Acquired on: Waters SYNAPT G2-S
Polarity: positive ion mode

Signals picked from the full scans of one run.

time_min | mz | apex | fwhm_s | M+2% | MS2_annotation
9.43 | 130.0865 | 1.8e3 | 25 | - |
9.48 | 469.0947 | 7.0e4 | 17 | - |
9.48 | 137.0458 | 1.0e4 | 25 | - |
9.48 | 124.0870 | 3.0e3 | 13 | - |
9.48 | 170.0921 | 2.0e3 | 13 | - |
9.62 | 162.1129 | 3.2e6 | 20 | 1 | C7H16NO3+
9.62 | 103.0392 | 2.0e5 | 20 | 1 |
9.62 | 102.0916 | 4.9e4 | 25 | - |
9.62 | 162.4592 | 1.9e3 | 25 | - |
9.68 | 162.4160 | 2.5e3 | 25 | - |
9.68 | 170.0328 | 2.2e3 | 15 | - |
9.68 | 162.3927 | 2.1e3 | 20 | - |
9.68 | 162.2440 | 1.9e3 | 20 | - |
9.68 | 612.2965 | 1.9e3 | 15 | - |
9.76 | 162.4103 | 3.9e3 | 28 | - |
9.76 | 162.4451 | 1.9e3 | 25 | - |
9.76 | 203.1391 | 1.6e3 | 16 | - |
9.82 | 132.0770 | 5.5e4 | 20 | - |
9.82 | 316.1749 | 5.7e3 | 25 | - |
9.82 | 144.1024 | 3.7e3 | 16 | - |
9.82 | 836.2353 | 2.7e3 | 194 | - |
9.82 | 171.0763 | 1.6e3 | 12 | - |
9.90 | 190.1437 | 8.4e3 | 16 | - |
9.90 | 318.1903 | 7.1e3 | 16 | - |
9.90 | 302.1594 | 4.2e3 | 16 | - |
9.90 | 371.1118 | 2.3e3 | 20 | - |
9.95 | 118.0865 | 1.0e4 | 23 | - |
9.95 | 190.1189 | 4.6e3 | 12 | - |
9.95 | 100.0758 | 3.3e3 | 16 | - |
10.03 | 222.9882 | 6.6e3 | 17 | - |
10.03 | 147.0765 | 5.3e3 | 17 | - |
10.03 | 124.0872 | 3.4e3 | 33 | - |
10.03 | 170.0923 | 2.8e3 | 41 | - |
10.03 | 192.1227 | 2.2e3 | 36 | - |
10.09 | 304.1750 | 1.2e5 | 17 | - |
10.09 | 130.0501 | 7.4e4 | 17 | - |
10.09 | 385.1279 | 5.6e4 | 17 | - | C14H21N6O5S+
10.09 | 745.4174 | 2.8e4 | 17 | - |
10.09 | 136.0621 | 1.6e4 | 17 | - |
10.09 | 250.0741 | 1.1e4 | 17 | - |
10.09 | 146.0925 | 1.1e4 | 17 | - |
10.09 | 134.0273 | 6.5e3 | 17 | - |
10.09 | 185.0323 | 5.6e3 | 17 | - |
10.09 | 207.0142 | 3.1e3 | 17 | - |
10.09 | 129.0658 | 2.6e3 | 17 | - |
10.09 | 102.0551 | 2.4e3 | 17 | - |
10.15 | 110.0714 | 5.5e4 | 24 | - |
10.15 | 156.0770 | 3.4e4 | 20 | - |
10.15 | 229.1546 | 1.3e4 | 15 | - |
10.15 | 130.0976 | 4.6e3 | 17 | - |
10.15 | 213.1233 | 4.1e3 | 32 | - |
10.15 | 236.1485 | 3.4e3 | 20 | - |
10.15 | 274.1877 | 1.6e3 | 17 | - |
10.23 | 359.2028 | 5.3e4 | 17 | - |
10.23 | 176.1031 | 2.3e4 | 17 | - |
10.23 | 231.1703 | 1.0e4 | 17 | - |
10.23 | 216.1231 | 7.5e3 | 17 | - |
10.29 | 146.1178 | 1.0e5 | 17 | - |
10.29 | 334.1854 | 8.3e4 | 17 | - |
10.29 | 258.1098 | 4.6e3 | 17 | - |
10.29 | 302.1591 | 3.7e3 | 17 | - |
10.29 | 123.0554 | 3.7e3 | 25 | - |
10.29 | 288.2274 | 3.4e3 | 17 | - |
10.29 | 216.0146 | 1.5e3 | 17 | - |
10.37 | 332.1698 | 2.3e4 | 17 | - |
10.37 | 217.1289 | 5.0e3 | 17 | - |
10.37 | 291.1375 | 2.8e3 | 13 | - |
10.42 | 290.1594 | 3.9e5 | 12 | 2 |
10.42 | 213.0757 | 1.1e4 | 12 | - |
10.42 | 176.1283 | 7.0e3 | 17 | - |
10.42 | 231.0858 | 5.1e3 | 17 | - |
10.42 | 288.1438 | 4.3e3 | 25 | - |
10.42 | 129.0545 | 3.8e3 | 20 | - |
10.50 | 160.1333 | 4.5e5 | 15 | - |
10.50 | 101.0598 | 4.1e4 | 15 | - |
10.50 | 200.0405 | 1.6e3 | 33 | - |
10.56 | 446.8449 | 6.8e3 | 20 | - |
10.56 | 144.9276 | 4.9e3 | 48 | - |
10.56 | 252.1443 | 3.8e3 | 20 | - |
10.56 | 217.1548 | 2.4e3 | 20 | - |
10.56 | 233.1497 | 2.2e3 | 15 | - |
10.56 | 356.8545 | 1.8e3 | 20 | - |
10.56 | 273.1671 | 1.6e3 | 57 | - |
10.62 | 276.1438 | 8.8e4 | 15 | - |
10.62 | 128.9536 | 5.0e4 | 25 | - |
10.62 | 334.1856 | 1.4e4 | 12 | - |
10.62 | 340.8812 | 1.1e4 | 20 | - |
10.62 | 274.9102 | 1.0e4 | 25 | - |
10.62 | 380.8736 | 7.1e3 | 20 | - |
10.62 | 234.9176 | 6.3e3 | 20 | - |
10.62 | 198.9741 | 5.0e3 | 20 | - |
10.62 | 316.9203 | 4.6e3 | 25 | - |
10.62 | 486.8373 | 4.1e3 | 15 | - |
10.62 | 552.8090 | 3.6e3 | 15 | - |
10.62 | 356.9120 | 2.3e3 | 25 | - |
10.62 | 422.8835 | 2.0e3 | 15 | - |
10.62 | 462.8755 | 1.6e3 | 20 | - |
10.62 | 658.7725 | 1.6e3 | 20 | - |
10.70 | 258.1101 | 2.6e5 | 17 | 1 |
10.70 | 280.0918 | 2.5e5 | 17 | - |
10.70 | 104.1072 | 1.4e5 | 17 | - |
10.70 | 221.0185 | 8.3e4 | 17 | - |
10.70 | 184.0733 | 1.0e4 | 17 | - |
10.70 | 289.0263 | 9.9e3 | 17 | - |
10.70 | 296.0656 | 9.6e3 | 13 | - |
10.70 | 147.0027 | 5.0e3 | 20 | - |
10.70 | 311.0085 | 3.7e3 | 17 | - |
10.70 | 177.0137 | 3.3e3 | 17 | - |
10.70 | 290.1813 | 3.2e3 | 17 | - |
10.70 | 104.9927 | 2.5e3 | 20 | - |
10.70 | 125.0001 | 2.0e3 | 17 | - |
10.70 | 198.9948 | 1.6e3 | 17 | - |
10.76 | 365.1048 | 4.4e5 | 17 | 2 |
10.76 | 267.0447 | 2.9e4 | 17 | - |
10.76 | 145.0497 | 1.1e4 | 17 | - |
10.76 | 381.0785 | 6.9e3 | 17 | - |
10.76 | 325.1123 | 6.9e3 | 17 | - |
10.76 | 163.0600 | 5.8e3 | 17 | - |
10.76 | 707.2196 | 4.9e3 | 17 | - |
10.76 | 245.0633 | 4.7e3 | 17 | - |
10.76 | 207.0243 | 4.3e3 | 17 | - |
10.76 | 217.1045 | 4.3e3 | 48 | - |
10.76 | 127.0392 | 3.5e3 | 17 | - |
10.76 | 342.1382 | 2.5e3 | 17 | - |
10.76 | 360.1480 | 2.0e3 | 17 | - |
10.76 | 144.0653 | 1.9e3 | 12 | - |
10.76 | 364.1201 | 1.7e3 | 20 | - |
10.76 | 349.0475 | 1.6e3 | 17 | - |
10.76 | 324.1283 | 1.6e3 | 17 | - |
10.84 | 306.1543 | 5.1e4 | 13 | - |
10.84 | 434.1167 | 5.9e3 | 13 | - |
10.84 | 189.1232 | 3.2e3 | 17 | - |
10.84 | 206.1518 | 2.1e3 | 117 | - |
10.84 | 320.1702 | 2.1e3 | 12 | - |
10.84 | 129.1023 | 1.9e3 | 17 | - |
10.84 | 485.1271 | 1.8e3 | 17 | - |
10.90 | 164.9204 | 1.5e4 | 17 | - |
10.90 | 369.2123 | 1.4e4 | 20 | 5 |
10.90 | 357.2124 | 9.3e3 | 24 | - |
10.90 | 349.0989 | 3.4e3 | 20 | - |
10.90 | 180.8942 | 2.0e3 | 12 | - |
10.90 | 317.1924 | 1.8e3 | 12 | - |
10.98 | 350.1799 | 1.0e4 | 15 | - |
10.98 | 305.1092 | 2.2e3 | 15 | - |
11.04 | 261.1442 | 1.1e5 | 12 | - |
11.04 | 260.1709 | 5.5e3 | 24 | - |
11.04 | 304.1612 | 5.3e3 | 17 | - |
11.04 | 344.1461 | 3.5e3 | 17 | - |
11.09 | 310.1752 | 5.2e3 | 28 | - |
11.09 | 370.0507 | 2.4e3 | 12 | - |
11.17 | 348.0696 | 1.1e4 | 25 | - |
11.17 | 136.0619 | 4.7e3 | 17 | - |
11.17 | 565.1210 | 2.4e3 | 13 | - |
11.17 | 405.2076 | 1.9e3 | 13 | - |
11.23 | 198.9729 | 1.9e3 | 17 | - |
11.31 | 478.1060 | 9.4e3 | 17 | 13 |
11.31 | 401.2130 | 4.1e3 | 25 | - |
11.31 | 380.1298 | 2.8e3 | 17 | - |
11.37 | 100.1120 | 2.7e3 | 12 | - |
11.51 | 715.1818 | 2.6e3 | 15 | - |
11.56 | 784.4391 | 3.7e3 | 15 | - |
11.64 | 586.1744 | 1.3e4 | 17 | - |
11.64 | 688.1940 | 2.8e3 | 45 | - |
11.70 | 156.1021 | 2.2e3 | 17 | - |
11.92 | 664.1693 | 2.8e4 | 24 | 14 |
11.92 | 427.0940 | 1.4e4 | 15 | 15 |
11.92 | 298.0521 | 1.3e4 | 15 | - |
11.92 | 449.0758 | 4.3e3 | 15 | - |
11.92 | 686.1509 | 2.2e3 | 12 | - |
11.92 | 566.1931 | 1.8e3 | 12 | - |
11.92 | 766.1822 | 1.8e3 | 12 | - |
12.45 | 613.1575 | 7.3e4 | 12 | 12 |
12.45 | 527.1564 | 2.3e4 | 17 | 5 |
12.45 | 543.1304 | 2.2e4 | 17 | 13 |
12.45 | 325.1127 | 1.3e4 | 17 | - |
12.45 | 484.1157 | 9.6e3 | 12 | - |
12.45 | 355.0717 | 7.5e3 | 20 | - |
12.45 | 651.1123 | 6.2e3 | 15 | - |
12.45 | 635.1375 | 5.7e3 | 12 | - |
12.45 | 145.0498 | 4.6e3 | 17 | - |
12.45 | 163.0601 | 3.4e3 | 17 | - |
12.45 | 240.2320 | 3.3e3 | 259 | - |
12.45 | 538.1248 | 2.3e3 | 12 | - |
12.45 | 673.0944 | 1.9e3 | 12 | - |
12.51 | 328.6952 | 2.1e3 | 28 | - |
12.92 | 184.0736 | 1.0e5 | 17 | - |
12.92 | 262.0505 | 1.1e4 | 17 | - |
12.92 | 125.0001 | 5.8e3 | 17 | - |
12.92 | 286.0864 | 4.7e3 | 17 | - |
12.92 | 222.0291 | 1.9e3 | 17 | - |
13.20 | 166.1074 | 1.8e3 | 279 | - |
13.72 | 689.2068 | 3.0e3 | 16 | - |
13.72 | 705.1814 | 2.9e3 | 16 | - |
13.72 | 325.1114 | 1.8e3 | 16 | - |
14.00 | 162.9881 | 1.5e3 | 33 | - |
14.06 | 162.9878 | 2.0e3 | 242 | - |
14.14 | 172.1076 | 1.6e3 | 28 | - |
14.27 | 158.1289 | 2.3e3 | 28 | - |
14.33 | 203.1502 | 3.6e4 | 28 | 2 |
14.39 | 177.0033 | 2.3e3 | 209 | - |
14.39 | 116.0708 | 2.2e3 | 41 | - |
14.53 | 246.1811 | 5.4e4 | 32 | 1 |
14.53 | 156.9619 | 7.1e3 | 231 | - |
14.53 | 170.9776 | 3.2e3 | 185 | - |
14.53 | 138.9515 | 2.3e3 | 205 | - |
14.53 | 100.0758 | 2.1e3 | 36 | - |
14.66 | 266.1595 | 2.5e3 | 23 | - |
14.80 | 605.3070 | 4.0e3 | 20 | - |
14.86 | 205.0346 | 3.9e3 | 218 | - |
14.86 | 140.9672 | 1.8e3 | 206 | - |
14.94 | 297.0216 | 4.7e3 | 194 | - |
14.94 | 180.9984 | 2.3e3 | 214 | - |
14.94 | 417.0434 | 2.3e3 | 72 | - |
14.94 | 150.1125 | 2.0e3 | 290 | - |
15.00 | 268.2628 | 1.5e3 | 76 | - |
15.08 | 281.0485 | 1.6e4 | 234 | - |
15.08 | 263.0374 | 7.3e3 | 194 | - |
15.08 | 357.2487 | 3.2e3 | 41 | - |
15.08 | 401.0712 | 1.9e3 | 126 | - |
15.08 | 374.9983 | 1.8e3 | 156 | - |
15.14 | 359.0248 | 2.6e3 | 153 | - |
15.14 | 189.1343 | 1.9e3 | 32 | - |
15.27 | 239.0012 | 2.4e3 | 154 | - |
15.33 | 832.2374 | 6.0e4 | 32 | 69 |
15.41 | 283.0474 | 2.0e3 | 113 | - |
15.55 | 192.8883 | 1.5e3 | 64 | - |
15.61 | 282.0501 | 3.1e3 | 258 | - |
15.61 | 417.0342 | 2.0e3 | 77 | - |
15.61 | 343.9918 | 1.8e3 | 212 | - |
15.74 | 815.6509 | 2.9e3 | 32 | - |
15.74 | 207.0322 | 2.7e3 | 192 | - |
15.74 | 820.7358 | 2.6e3 | 28 | 98 |
15.74 | 789.6340 | 2.5e3 | 20 | 14 |
15.74 | 794.7200 | 2.4e3 | 28 | - |
15.74 | 841.6658 | 2.3e3 | 28 | - |
15.74 | 429.0873 | 2.2e3 | 174 | - |
15.74 | 342.0171 | 2.1e3 | 139 | - |
15.74 | 834.7523 | 1.9e3 | 28 | - |
15.74 | 803.6423 | 1.9e3 | 15 | - |
15.74 | 768.7025 | 1.8e3 | 28 | - |
15.74 | 847.7498 | 1.6e3 | 28 | - |
15.74 | 835.7419 | 1.5e3 | 28 | - |
15.80 | 355.0692 | 1.1e4 | 227 | 23 |
15.80 | 415.0353 | 5.7e3 | 219 | - |
15.80 | 341.0172 | 5.1e3 | 171 | - |
15.80 | 266.9988 | 3.6e3 | 102 | - |
15.80 | 829.6641 | 2.8e3 | 24 | - |
15.80 | 324.9857 | 1.5e3 | 73 | - |
15.88 | 796.7349 | 5.3e3 | 24 | 19 |
15.88 | 848.7666 | 4.9e3 | 28 | - | C53H102NO6+
15.88 | 817.6641 | 4.7e3 | 20 | 22 |
15.88 | 843.6789 | 4.2e3 | 28 | - |
15.88 | 326.9654 | 3.4e3 | 117 | 30 |
15.88 | 837.7649 | 3.4e3 | 28 | - |
15.88 | 808.7338 | 3.0e3 | 28 | - |
15.88 | 782.7158 | 2.4e3 | 28 | 19 |
15.94 | 810.7508 | 4.7e3 | 28 | 20 |
15.94 | 822.7529 | 4.6e3 | 28 | - | C51H100NO6+
15.94 | 831.6788 | 4.1e3 | 25 | 21 |
15.94 | 836.7639 | 3.6e3 | 25 | - |
15.94 | 825.7675 | 2.7e3 | 17 | - |
15.94 | 797.7368 | 2.5e3 | 35 | - |
15.94 | 815.7007 | 1.7e3 | 21 | - |
16.02 | 824.7645 | 6.6e3 | 25 | 12 |
16.02 | 845.6927 | 4.8e3 | 25 | 22 |
16.02 | 838.7799 | 3.9e3 | 33 | - |
16.02 | 268.9780 | 2.6e3 | 78 | 21 |
16.02 | 829.7209 | 1.6e3 | 25 | - |
16.08 | 551.5013 | 1.5e3 | 40 | - |
16.22 | 688.2064 | 2.2e3 | 28 | - |
16.22 | 503.1056 | 1.6e3 | 264 | - |
16.28 | 209.1653 | 2.1e3 | 77 | - |
16.36 | 297.0458 | 2.2e3 | 162 | - |
16.36 | 221.0843 | 1.7e3 | 199 | - |
16.50 | 357.0120 | 2.1e3 | 162 | - |
16.63 | 689.1962 | 2.1e3 | 244 | - |
16.69 | 613.1804 | 4.8e3 | 236 | - |
16.69 | 537.1639 | 3.2e3 | 186 | - |
16.69 | 551.6300 | 2.6e3 | 89 | - |
16.69 | 371.0638 | 1.9e3 | 252 | - |
16.89 | 310.2006 | 1.9e3 | 207 | - |
16.97 | 308.1853 | 2.4e3 | 219 | - |
17.11 | 762.2164 | 7.2e3 | 239 | - |
17.11 | 688.1972 | 5.9e3 | 240 | - |
17.17 | 686.1990 | 2.7e4 | 256 | - |
17.17 | 610.1817 | 2.5e4 | 256 | 44 |
17.17 | 536.1632 | 5.6e3 | 239 | - |
17.22 | 758.2189 | 5.4e4 | 276 | - |
17.22 | 760.2178 | 3.2e4 | 276 | - |
17.31 | 685.2012 | 3.4e4 | 256 | - |
17.58 | 684.2004 | 5.5e4 | 249 | - |
17.58 | 759.2195 | 3.9e4 | 276 | - |
17.58 | 761.2176 | 1.5e4 | 276 | - |
17.58 | 687.1989 | 1.2e4 | 244 | - |
17.58 | 538.1618 | 2.4e3 | 232 | - |
17.64 | 763.2157 | 2.9e3 | 216 | - |
17.78 | 614.1790 | 1.9e3 | 219 | - |
18.11 | 663.4505 | 2.8e3 | 296 | - |
18.25 | 514.5327 | 2.8e3 | 127 | - |
19.00 | 722.5069 | 2.4e3 | 329 | - |
19.40 | 705.1306 | 1.6e3 | 85 | - |
19.67 | 779.1512 | 1.7e3 | 20 | - |
20.34 | 514.5327 | 3.4e3 | 195 | - |
20.62 | 725.2265 | 2.9e3 | 150 | 59 |
20.62 | 153.0904 | 1.6e3 | 60 | - |
20.75 | 321.1275 | 1.6e3 | 25 | - |
20.89 | 803.2426 | 3.2e3 | 304 | - |
21.70 | 762.2185 | 2.9e3 | 85 | - |
22.50 | 780.1540 | 2.5e3 | 20 | - |
